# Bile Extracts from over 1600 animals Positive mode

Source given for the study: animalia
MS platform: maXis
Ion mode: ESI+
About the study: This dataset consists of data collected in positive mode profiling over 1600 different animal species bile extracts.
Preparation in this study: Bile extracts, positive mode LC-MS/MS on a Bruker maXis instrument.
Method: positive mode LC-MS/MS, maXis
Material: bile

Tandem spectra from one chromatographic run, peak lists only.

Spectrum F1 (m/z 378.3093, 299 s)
95.0626:9.64
240.2681:4.14
305.2941:100.00
306.2971:19.47
332.3040:55.57
333.3041:10.72
334.3193:21.52
335.3243:4.48
378.3085:62.21

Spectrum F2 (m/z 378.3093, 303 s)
95.0655:8.44
303.2804:4.08
305.2946:100.00
306.2949:19.49
332.3032:42.97
333.3007:10.69
334.3195:23.36
378.3109:48.46

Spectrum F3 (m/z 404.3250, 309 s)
95.0663:12.15
331.3081:100.00
332.3121:20.41
333.3159:4.02
343.3060:4.77
358.3169:59.52
359.2836:5.18
359.3250:12.81
360.3304:25.02
361.3425:7.90
404.3237:98.78

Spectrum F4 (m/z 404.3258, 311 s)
95.0537:9.33
133.1061:5.32
144.0868:6.17
168.0403:4.99
263.0570:6.24
307.1302:43.07
329.2971:6.24
331.2012:6.17
331.3094:100.00
332.3177:31.13
343.3139:11.23
358.2232:5.38
358.2714:11.23
358.3165:57.52
359.3283:5.71
360.3368:24.43
361.3281:5.71
404.3287:52.34

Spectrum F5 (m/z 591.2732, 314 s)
147.1181:4.24
149.1317:4.50
151.0785:4.29
184.0744:5.41
213.1646:4.66
229.1612:4.79
253.1404:6.03
253.1929:4.99
307.1262:100.00
308.1307:14.61
502.3013:7.03
520.3077:14.98
521.3165:4.16
589.2072:4.33

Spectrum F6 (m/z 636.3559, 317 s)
148.0058:100.00
173.9868:8.16
204.0297:12.85
371.2703:12.41
389.2769:15.72
397.2457:8.94
407.2825:10.15
415.2404:8.83
415.2743:13.07
522.2721:23.22
523.2676:9.82
540.2786:46.00
541.2635:24.11
542.2873:9.48
558.2094:9.93
558.2774:39.82
559.2867:20.85
576.2872:18.75

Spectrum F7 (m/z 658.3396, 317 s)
131.0835:3.96
142.9413:4.65
169.1070:4.25
169.9847:3.45
185.1068:3.40
187.0967:4.50
203.1107:5.11
205.0762:3.70
226.0149:7.26
237.0978:4.90
335.2083:3.35
343.0692:4.00
362.3473:3.35
383.2255:5.96
395.1979:3.60
407.2753:3.70
658.3388:100.00

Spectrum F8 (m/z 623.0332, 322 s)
289.9428:6.53
322.2728:4.59
331.9510:10.64
351.9605:8.82
353.9608:5.63
393.9677:20.11
411.9752:4.57
413.9780:14.87
415.9717:13.96
455.9858:19.64
457.9850:6.71
475.9907:19.72
477.9897:33.84
478.9828:5.10
540.0052:95.02
541.0067:9.77
558.0137:28.63
623.0323:100.00

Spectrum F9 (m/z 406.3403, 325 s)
95.0638:6.74
333.3250:100.00
334.3266:21.96
360.3359:58.35
361.3379:14.26
362.3515:26.27
363.3554:6.48
406.3410:71.34

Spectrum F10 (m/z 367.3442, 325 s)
109.0981:4.58
114.1067:48.93
115.1109:11.31
145.1034:4.35
154.1282:4.47
211.0957:4.58
237.2203:6.39
307.3037:21.67
308.2249:5.60
308.2936:100.00
309.2499:5.88
309.2988:22.45
310.3021:5.54
325.3182:6.39
350.2410:5.54
350.3173:30.42
351.3102:8.43
367.3414:87.65

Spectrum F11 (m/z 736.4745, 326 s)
184.0741:15.11
437.1876:100.00
438.1212:6.58
438.1918:21.23
618.3043:5.40

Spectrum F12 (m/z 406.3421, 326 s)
268.3029:5.08
331.3089:4.91
333.3261:100.00
334.3263:26.20
335.3282:5.53
345.3293:8.36
346.3221:4.53
360.3341:56.69
361.3394:15.62
362.3485:30.62
363.3525:5.22
406.3427:62.40
